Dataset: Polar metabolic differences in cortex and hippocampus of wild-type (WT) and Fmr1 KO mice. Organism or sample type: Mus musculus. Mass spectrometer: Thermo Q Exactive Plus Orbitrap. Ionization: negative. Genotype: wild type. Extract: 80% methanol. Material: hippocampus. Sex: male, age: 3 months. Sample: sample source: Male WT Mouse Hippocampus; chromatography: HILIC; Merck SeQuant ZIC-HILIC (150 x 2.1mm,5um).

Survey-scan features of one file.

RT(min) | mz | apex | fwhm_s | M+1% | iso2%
1.97 | 343.212 | 9.7e4 | 20 | - | -
1.97 | 333.008 | 5.7e4 | 9 | - | -
1.97 | 540.295 | 5.6e4 | 9 | - | -
1.99 | 514.284 | 3.2e5 | 7 | - | -
1.99 | 185.117 | 3.2e5 | 16 | - | -
1.99 | 934.004 | 2.3e5 | 26 | - | -
1.99 | 642.550 | 2.0e5 | 5 | - | -
1.99 | 303.138 | 2.0e5 | 7 | - | -
1.99 | 161.060 | 2.0e5 | 14 | - | -
1.99 | 340.626 | 1.6e5 | 10 | 36 | -
1.99 | 234.696 | 1.5e5 | 7 | - | -
1.99 | 227.107 | 1.0e5 | 14 | - | -
1.99 | 112.050 | 1.0e5 | 6 | - | -
1.99 | 322.779 | 9.4e4 | 6 | - | -
1.99 | 525.161 | 8.9e4 | 9 | - | -
1.99 | 259.155 | 8.2e4 | 14 | - | -
1.99 | 303.657 | 6.9e4 | 4 | - | -
1.99 | 521.734 | 5.8e4 | 6 | - | -
1.99 | 529.696 | 5.0e4 | 11 | - | -
1.99 | 346.106 | 1.9e5 | 11 | - | -
1.99 | 642.299 | 1.2e5 | 6 | 100 | -
2.01 | 187.097 | 3.1e5 | 13 | - | -
2.01 | 315.023 | 2.0e5 | 12 | - | -
2.01 | 391.285 | 1.6e5 | 13 | - | -
2.01 | 501.666 | 1.5e5 | 10 | 50 | -
2.01 | 159.084 | 1.3e5 | 6 | - | -
2.01 | 139.075 | 1.1e5 | 14 | - | -
2.01 | 682.259 | 1.1e5 | 11 | - | -
2.01 | 352.549 | 9.6e4 | 10 | - | -
2.01 | 524.244 | 8.1e4 | 10 | - | -
2.01 | 298.669 | 8.0e4 | 11 | - | -
2.01 | 381.261 | 8.0e4 | 10 | - | -
2.01 | 259.118 | 7.6e4 | 13 | - | -
2.01 | 334.133 | 7.2e4 | 4 | - | -
2.01 | 277.156 | 6.7e4 | 4 | - | -
2.02 | 378.241 | 4.6e5 | 9 | 14 | -
2.02 | 471.262 | 1.3e5 | 27 | - | -
2.02 | 243.172 | 1.0e5 | 11 | - | -
2.04 | 624.535 | 3.8e5 | 4 | - | -
2.04 | 624.284 | 3.5e5 | 4 | - | -
2.04 | 369.229 | 3.4e5 | 13 | 24 | -
2.04 | 173.117 | 3.0e5 | 14 | - | -
2.04 | 255.032 | 2.8e5 | 12 | - | -
2.04 | 514.673 | 2.3e5 | 12 | - | -
2.04 | 515.681 | 2.2e5 | 17 | 57 | -
2.04 | 703.678 | 2.0e5 | 6 | - | -
2.04 | 183.004 | 1.9e5 | 11 | - | -
2.04 | 243.124 | 1.8e5 | 13 | - | -
2.04 | 257.139 | 1.4e5 | 21 | - | -
2.04 | 525.665 | 1.3e5 | 11 | 81 | -
2.04 | 515.288 | 1.1e5 | 7 | - | -
2.04 | 314.107 | 8.3e4 | 6 | - | -
2.04 | 301.121 | 3.5e5 | 6 | 14 | -
2.04 | 558.049 | 3.4e5 | 4 | - | -
2.04 | 380.257 | 2.6e5 | 11 | - | -
2.04 | 571.260 | 2.3e5 | 6 | 39 | -
2.04 | 245.139 | 1.7e5 | 7 | - | -
2.04 | 607.529 | 1.3e5 | 5 | - | -
2.04 | 422.157 | 1.3e5 | 7 | - | -
2.06 | 687.311 | 4.5e5 | 5 | 42 | -
2.06 | 632.549 | 4.0e5 | 6 | - | -
2.06 | 828.728 | 3.9e5 | 7 | 172 | -
2.06 | 713.020 | 3.7e5 | 9 | 102 | -
2.06 | 735.709 | 3.4e5 | 7 | 85 | -
2.06 | 555.253 | 3.2e5 | 3 | - | -
2.06 | 959.021 | 3.0e5 | 26 | - | -
2.06 | 133.065 | 3.0e5 | 6 | - | -
2.06 | 708.966 | 2.9e5 | 7 | - | -
2.06 | 145.086 | 2.8e5 | 4 | - | -
2.06 | 149.060 | 2.5e5 | 7 | - | -
2.06 | 232.139 | 2.5e5 | 5 | - | -
2.06 | 177.172 | 2.3e5 | 6 | - | -
2.06 | 607.782 | 2.2e5 | 4 | 37 | -
2.06 | 610.538 | 2.2e5 | 3 | - | -
2.06 | 199.097 | 2.2e5 | 7 | - | -
2.06 | 550.250 | 2.1e5 | 4 | - | -
2.06 | 709.101 | 2.1e5 | 7 | - | -
2.06 | 177.256 | 2.0e5 | 6 | - | -
2.06 | 431.229 | 2.0e5 | 5 | - | -
2.06 | 342.055 | 1.8e5 | 4 | - | -
2.06 | 229.108 | 1.7e5 | 4 | - | -
2.06 | 306.077 | 1.7e5 | 14 | - | -
2.06 | 597.027 | 1.6e5 | 6 | - | -
2.06 | 79.781 | 1.5e5 | 7 | - | -
2.06 | 436.172 | 1.5e5 | 7 | - | -
2.06 | 96.968 | 1.5e5 | 7 | - | -
2.06 | 608.536 | 1.3e5 | 6 | - | -
2.06 | 188.038 | 1.2e5 | 6 | - | -
2.06 | 558.652 | 1.2e5 | 4 | - | -
2.06 | 332.099 | 1.0e5 | 4 | - | -
2.06 | 287.150 | 1.0e5 | 6 | - | -
2.06 | 607.281 | 1.0e5 | 4 | - | -
2.06 | 227.092 | 9.4e4 | 3 | - | -
2.06 | 449.186 | 9.2e4 | 10 | - | -
2.06 | 567.603 | 9.1e4 | 3 | - | -
2.06 | 331.176 | 8.7e4 | 13 | - | -
2.07 | 687.060 | 4.3e5 | 4 | 92 | -
2.07 | 271.191 | 3.2e5 | 4 | - | -
2.07 | 273.128 | 2.9e5 | 4 | - | -
2.07 | 531.260 | 2.8e5 | 5 | - | -
